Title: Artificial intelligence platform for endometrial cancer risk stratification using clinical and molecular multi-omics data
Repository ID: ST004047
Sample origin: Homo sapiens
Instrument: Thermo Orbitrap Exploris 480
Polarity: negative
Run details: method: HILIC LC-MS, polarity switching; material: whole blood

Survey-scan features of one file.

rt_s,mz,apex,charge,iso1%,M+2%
21,498.930,3.1e8,1,9,4
21,530.895,8.8e7,1,9,40
21,398.937,5.3e7,-,-,-
21,90.010,3.3e7,-,-,-
21,116.025,2.5e7,-,-,-
21,252.002,1.2e7,-,-,-
21,141.021,1.2e7,-,-,-
22,244.908,3.9e7,-,-,-
22,148.953,3.5e7,-,-,-
22,246.905,3.2e7,-,-,-
22,240.913,2.8e7,-,-,-
22,541.009,2.5e7,-,-,-
22,242.910,2.2e7,-,-,-
22,163.948,2.2e7,-,-,-
22,253.083,2.2e7,-,-,-
22,220.941,1.8e7,-,-,-
22,509.331,1.6e7,-,-,-
22,94.005,1.4e7,-,-,-
22,222.938,1.2e7,-,-,-
22,495.315,1.0e7,-,-,-
22,248.902,9.0e6,-,-,-
22,246.951,8.5e6,-,-,-
22,132.020,8.4e6,-,-,-
22,259.010,1.1e9,2,23,-
22,188.986,4.7e8,1,6,4
22,199.007,3.6e8,1,9,6
22,213.023,2.6e8,1,9,4
22,437.055,1.4e8,1,26,-
22,439.071,1.2e8,1,19,-
22,203.002,1.0e8,1,7,-
22,204.981,1.0e8,-,-,-
22,260.007,8.1e7,2,22,-
22,337.039,5.6e7,1,13,-
22,215.002,5.6e7,-,-,-
22,230.997,5.1e7,-,-,-
22,218.997,4.0e7,-,-,-
22,217.018,3.8e7,-,-,-
22,93.009,3.7e7,-,-,-
22,119.050,3.4e7,-,-,-
22,418.973,2.7e7,-,-,-
22,243.033,2.6e7,-,-,-
22,219.031,2.5e7,-,-,-
22,109.029,2.1e7,-,-,-
22,468.970,2.0e7,-,-,-
22,421.060,1.9e7,-,-,-
22,257.082,1.9e7,-,-,-
22,229.018,1.8e7,1,16,-
22,234.984,1.4e7,-,-,-
22,324.904,1.1e7,-,-,-
22,349.002,9.8e6,-,-,-
22,518.967,8.9e6,-,-,-
22,133.066,8.3e6,-,-,-
23,187.007,3.2e9,1,7,5
23,201.023,2.7e9,1,8,4
23,172.991,2.5e9,1,7,4
23,368.977,1.9e8,1,6,-
23,79.957,6.1e7,-,-,-
23,412.966,2.0e7,-,-,-
23,173.991,1.9e7,-,-,-
23,232.994,1.3e7,-,-,-
24,265.148,2.8e8,1,14,4
24,93.035,1.1e8,1,6,-
24,293.179,3.9e7,1,18,-
24,465.304,2.5e7,1,34,-
24,337.205,1.1e7,-,-,-
24,352.086,1.1e7,-,-,-
24,228.010,1.1e7,-,-,-
24,229.011,1.1e7,-,-,-
24,266.018,1.5e9,2,21,-
24,353.034,2.6e8,1,18,4
24,453.086,2.5e8,1,23,-
24,267.015,9.7e7,2,22,-
24,473.283,6.5e7,1,25,-
24,321.044,5.6e7,1,17,-
24,273.077,5.2e7,1,23,-
24,479.284,4.8e7,1,32,-
24,245.049,3.7e7,-,-,-
24,153.019,3.4e7,-,-,-
24,309.174,3.0e7,1,22,-
24,452.078,1.7e7,-,-,-
24,555.024,1.7e7,-,-,-
24,227.997,1.5e7,-,-,-
24,373.132,9.9e6,-,-,-
24,218.527,9.0e6,-,-,-
25,395.190,2.4e8,1,23,-
25,126.905,1.9e8,-,-,-
25,339.200,1.4e8,1,18,-
25,351.163,3.0e7,-,-,-
25,491.284,2.6e7,-,-,-
25,226.039,1.6e7,-,-,-
25,397.226,1.2e7,-,-,-
25,226.018,1.0e7,-,-,-
26,367.158,7.6e9,1,22,3
26,212.002,2.8e9,1,9,4
26,311.169,2.7e8,1,19,5
26,325.184,2.1e8,1,20,-
26,427.216,1.3e8,1,19,-
26,297.153,1.0e8,1,14,-
26,202.079,9.4e7,1,17,-
26,80.965,2.2e7,-,-,-
26,735.324,2.1e7,1,51,-
26,280.124,1.9e7,-,-,-
26,96.960,8.0e6,-,-,-
26,580.168,7.9e6,-,-,-
26,369.174,1.4e9,1,21,4
26,737.340,2.0e7,1,36,-
28,112.986,2.9e9,-,-,-
28,397.205,1.7e8,1,23,3
28,226.978,2.8e7,-,-,-
28,248.960,2.7e7,-,-,-
28,114.990,1.1e7,-,-,-
28,69.999,1.3e7,-,-,-
29,129.056,2.9e8,1,6,-
29,399.221,7.5e7,1,25,4
29,245.067,2.3e7,2,23,-
29,491.141,1.0e7,-,-,-
30,411.185,1.6e7,1,26,-
30,115.040,2.0e8,1,5,-
30,477.162,1.4e8,1,24,-
30,379.195,4.7e7,1,27,-
30,477.664,9.0e6,-,-,-
31,238.077,5.6e8,2,24,-
31,383.153,2.6e8,1,22,3
31,239.075,4.1e7,2,27,-
31,371.191,2.4e7,1,23,-
32,239.085,2.9e8,2,25,-
32,479.178,4.9e7,1,21,8
32,240.082,2.3e7,2,22,-
32,231.052,2.1e7,2,23,-
32,381.211,1.5e7,1,23,-
32,443.211,1.2e7,1,19,-
32,385.205,1.2e7,1,18,-
32,385.170,5.1e7,-,-,-
33,161.914,8.9e6,-,-,-
34,413.200,1.9e8,1,23,3
34,249.008,8.4e6,1,11,-
34,388.253,2.0e7,-,-,-
35,386.237,1.7e7,-,-,-
35,180.034,7.9e6,-,-,-
35,461.131,1.3e8,1,23,8
35,362.237,9.7e6,-,-,-
36,224.062,1.4e9,2,21,-
36,230.062,1.2e9,2,24,-
36,449.131,2.4e8,1,23,7
36,225.060,1.1e8,2,24,-
36,231.060,9.3e7,2,22,-
36,381.174,8.8e7,1,22,4
36,351.164,7.7e7,1,23,5
36,363.164,5.8e7,1,21,4
36,415.216,3.1e7,1,24,-
36,455.131,2.8e7,2,54,-
36,200.014,2.8e7,1,7,6
36,449.633,2.1e7,-,-,-
36,96.960,1.2e7,-,-,-
36,460.122,9.5e6,2,36,-
36,674.200,8.4e6,2,85,-
36,466.122,7.9e6,2,73,-
37,232.059,8.9e7,2,22,-
37,297.055,1.5e7,-,-,-
37,465.126,1.3e7,-,-,-
38,225.070,9.4e7,2,22,-
38,451.146,1.9e7,-,-,-
38,331.265,3.7e7,1,29,-
38,337.311,1.4e7,-,-,-
38,182.046,1.2e7,-,-,-
39,87.009,7.8e8,1,3,1
39,309.280,7.4e7,1,23,-
39,294.620,2.9e7,2,31,-
40,329.249,8.6e7,1,27,-
40,263.023,8.2e7,1,10,-
40,254.091,5.2e7,2,21,-
40,114.020,2.7e7,-,-,-
40,254.982,2.0e7,-,-,-
40,471.113,1.6e7,-,-,-
40,549.290,1.1e7,-,-,-
40,397.332,1.0e7,1,39,-
40,429.232,9.7e6,1,22,-
40,487.087,9.1e6,1,18,-
40,239.997,8.4e6,-,-,-
40,281.249,3.6e9,1,19,2
40,327.233,8.3e8,1,23,-
40,283.264,4.7e8,1,20,2
40,303.233,4.1e8,1,22,2
40,413.200,1.0e8,-,-,-
40,307.264,7.0e7,1,22,-
40,301.217,7.0e7,1,19,-
40,305.249,6.9e7,1,22,-
40,401.201,3.0e7,1,24,-
40,268.997,3.0e7,-,-,-
40,329.176,2.6e7,-,-,-
40,421.155,2.4e7,-,-,-
40,423.385,2.0e7,-,-,-
40,551.305,1.5e7,-,-,-
40,305.070,1.3e7,-,-,-
40,391.180,1.1e7,-,-,-
40,311.169,8.2e6,-,-,-
41,279.233,4.4e9,1,20,1
41,246.075,8.4e8,2,24,-
41,411.385,6.8e7,1,27,-
41,247.072,6.3e7,2,22,-
41,409.369,5.0e7,1,30,-
41,189.034,3.9e7,-,-,-
41,429.195,2.1e7,1,24,-
41,267.233,2.0e7,-,-,-
41,421.369,1.9e7,-,-,-
41,395.190,1.9e7,-,-,-
41,240.076,1.3e7,2,32,-
41,422.372,1.0e7,-,-,-
41,493.157,8.9e6,-,-,-
41,435.348,8.3e6,-,-,-
42,277.217,5.0e8,1,20,5
42,385.169,3.7e8,1,22,3
42,397.369,5.8e7,1,32,-
42,269.249,3.0e7,-,-,-
42,407.353,2.0e7,-,-,-
42,515.305,1.8e7,-,-,-
42,469.333,9.9e6,1,40,-
42,427.380,8.4e6,-,-,-
42,255.233,2.4e9,1,18,2
42,253.217,3.6e8,1,17,-
42,295.957,1.8e8,-,-,-
42,222.992,1.4e8,-,-,-
42,175.018,1.1e8,-,-,-
42,232.059,8.3e7,-,-,-
42,297.954,6.6e7,-,-,-
42,299.259,6.4e7,1,21,-
42,445.190,5.5e7,1,24,-
42,297.244,4.4e7,1,13,-
42,157.087,4.1e7,-,-,-
42,241.218,4.1e7,-,-,-
42,251.202,2.4e7,-,-,-
42,208.029,1.5e7,-,-,-
42,167.980,1.2e7,-,-,-
42,155.071,1.1e7,-,-,-
42,233.057,1.0e7,-,-,-
42,355.286,9.5e6,-,-,-
42,437.364,8.9e6,1,35,-
43,227.202,3.9e8,1,15,-
43,271.228,2.2e8,1,21,-
43,225.186,7.1e7,-,-,-
43,397.169,4.5e7,-,-,-
43,283.957,2.7e7,-,-,-
43,295.228,1.9e7,1,22,-
43,116.929,1.7e7,-,-,-
43,83.025,1.2e7,-,-,-
43,641.442,1.1e7,-,-,-
43,269.212,8.1e6,-,-,-
44,313.239,1.5e8,-,-,-
44,387.185,1.5e8,1,20,3
44,377.201,2.4e7,1,21,-
44,441.395,2.0e7,1,37,-
44,439.379,1.4e7,-,-,-
44,399.185,1.2e7,1,19,-
44,199.170,7.1e7,-,-,-
44,437.150,3.1e7,-,-,-
44,233.067,1.6e7,2,27,-
44,447.312,9.0e6,-,-,-
45,129.056,2.4e9,1,7,1
45,80.917,4.2e8,-,-,-
45,279.614,1.5e8,2,30,-
45,101.061,2.7e7,-,-,-
45,425.201,2.2e7,-,-,-
45,480.278,1.6e7,1,29,-
45,431.317,1.6e7,1,27,-
45,180.842,1.3e7,-,-,-
45,178.844,1.1e7,-,-,-
45,85.066,9.5e6,-,-,-
45,551.469,8.9e6,1,36,-
45,431.211,8.5e6,-,-,-
45,280.622,1.3e8,2,27,-
45,557.458,9.6e7,1,44,-
45,188.952,6.4e7,1,11,63
45,559.474,3.9e7,1,37,-
45,144.962,3.5e7,-,-,-
45,503.411,2.9e7,1,34,-
45,185.118,2.8e7,-,-,-
45,427.217,2.6e7,1,29,-
45,296.187,2.5e7,-,-,-
45,146.959,2.5e7,-,-,-
45,221.131,2.2e7,-,-,-
45,455.248,1.7e7,-,-,-
45,171.139,1.6e7,-,-,-
45,183.139,1.4e7,-,-,-
45,178.055,1.2e7,-,-,-
45,531.443,1.0e7,1,35,-
45,477.396,9.9e6,-,-,-
45,116.044,9.7e6,-,-,-
45,505.427,8.3e6,-,-,-
46,593.479,1.4e8,1,40,-
46,445.333,1.1e8,1,32,-
46,498.290,1.1e8,1,30,-
46,595.495,9.9e7,1,43,9
46,573.453,7.2e7,1,43,-
46,591.463,6.8e7,1,39,-
46,575.469,6.0e7,1,45,-
46,447.349,6.0e7,1,32,-
46,539.432,5.1e7,1,38,-
46,517.390,4.8e7,1,37,-
46,463.343,4.4e7,1,21,-
46,465.359,4.3e7,1,26,-
46,519.406,4.3e7,1,31,-
46,467.375,4.2e7,1,40,-
46,449.364,4.0e7,1,29,-
46,504.274,3.7e7,-,-,-
46,521.422,3.5e7,1,27,-
46,501.395,3.5e7,1,40,-
46,473.364,3.5e7,1,36,-
46,491.375,3.1e7,1,31,-
46,493.390,3.1e7,1,33,-
46,391.286,3.0e7,1,32,-
46,577.484,2.4e7,1,42,-
46,475.380,2.2e7,1,28,-
46,425.364,2.1e7,1,24,-
46,489.359,2.1e7,1,36,-
46,528.274,2.1e7,-,-,-
46,165.092,2.1e7,-,-,-
46,495.406,2.0e7,1,33,-
46,549.453,1.9e7,1,30,-
46,273.034,1.9e7,-,-,-
46,439.344,1.9e7,-,-,-
46,421.333,1.8e7,1,33,-
46,437.328,1.8e7,1,24,-
46,419.317,1.8e7,1,29,-
46,547.437,1.8e7,1,26,-
46,545.422,1.7e7,1,34,-
46,529.427,1.7e7,1,41,-
46,589.448,1.7e7,-,-,-
46,555.443,1.6e7,1,52,-
46,169.124,1.6e7,-,-,-
46,552.274,1.6e7,-,-,-
46,567.463,1.5e7,1,41,-
46,187.134,1.3e7,-,-,-
46,143.108,1.2e7,-,-,-
46,461.328,1.2e7,-,-,-
46,443.317,1.2e7,1,42,-
46,511.401,1.2e7,-,-,-
46,571.437,1.1e7,1,25,-
46,433.333,1.1e7,-,-,-
46,365.270,1.1e7,-,-,-
46,565.448,1.0e7,-,-,-
46,510.254,1.0e7,-,-,-
46,435.312,1.0e7,-,-,-
46,393.302,9.8e6,-,-,-
46,423.349,9.6e6,-,-,-
46,451.344,9.5e6,-,-,-
46,499.380,9.1e6,-,-,-
46,481.354,9.1e6,-,-,-
46,417.302,9.1e6,1,35,-
46,523.437,8.8e6,-,-,-
46,515.375,8.5e6,-,-,-
46,159.103,8.4e6,-,-,-
46,451.380,8.0e6,-,-,-
47,816.576,5.9e7,1,49,17
47,840.576,4.5e7,1,39,-
47,537.416,4.1e7,-,-,-
47,742.540,3.5e7,1,44,20
47,766.539,2.6e7,1,48,-
47,864.576,2.6e7,1,55,-
47,72.993,2.3e7,-,-,-
47,842.590,1.8e7,1,49,-
47,790.539,1.4e7,-,-,-
47,836.481,9.6e6,1,47,68
47,483.369,9.0e6,-,-,-
47,167.035,7.9e6,-,-,-
48,253.217,3.3e7,-,-,-
49,281.249,3.1e8,1,20,2
49,279.233,2.8e8,1,19,1
49,255.233,2.4e8,1,17,-
49,283.264,4.7e7,1,20,2
49,277.217,2.2e7,-,-,-
49,116.929,1.2e7,-,-,-
49,303.233,1.0e7,-,-,-
50,80.917,4.7e8,-,-,-
50,78.919,4.5e8,-,-,-
50,72.993,3.6e7,1,3,-
51,129.056,5.5e8,-,-,-
51,116.929,1.2e7,-,-,-
52,246.075,6.3e7,2,23,-
53,78.919,3.5e8,-,-,-
53,116.929,1.3e7,-,-,-
55,129.056,8.0e8,1,7,1
55,194.013,1.2e7,-,-,-
55,101.061,9.4e6,-,-,-
57,188.952,4.0e7,1,8,68
57,144.962,2.1e7,1,6,64
57,185.118,1.5e7,1,14,-
57,273.034,1.4e7,1,20,-
57,116.929,1.4e7,-,-,-
57,150.023,1.2e7,-,-,-
57,279.614,9.0e6,-,-,-
57,425.201,7.9e6,1,22,-
58,115.040,1.4e8,1,6,1
58,539.432,1.2e7,1,34,9
59,557.458,4.3e7,1,37,-
59,183.030,2.8e7,1,10,-
59,559.473,1.5e7,1,39,-
59,503.411,1.0e7,1,36,-
59,555.442,8.5e6,-,-,-
60,165.092,1.3e7,1,15,-
63,78.919,3.9e7,-,-,-
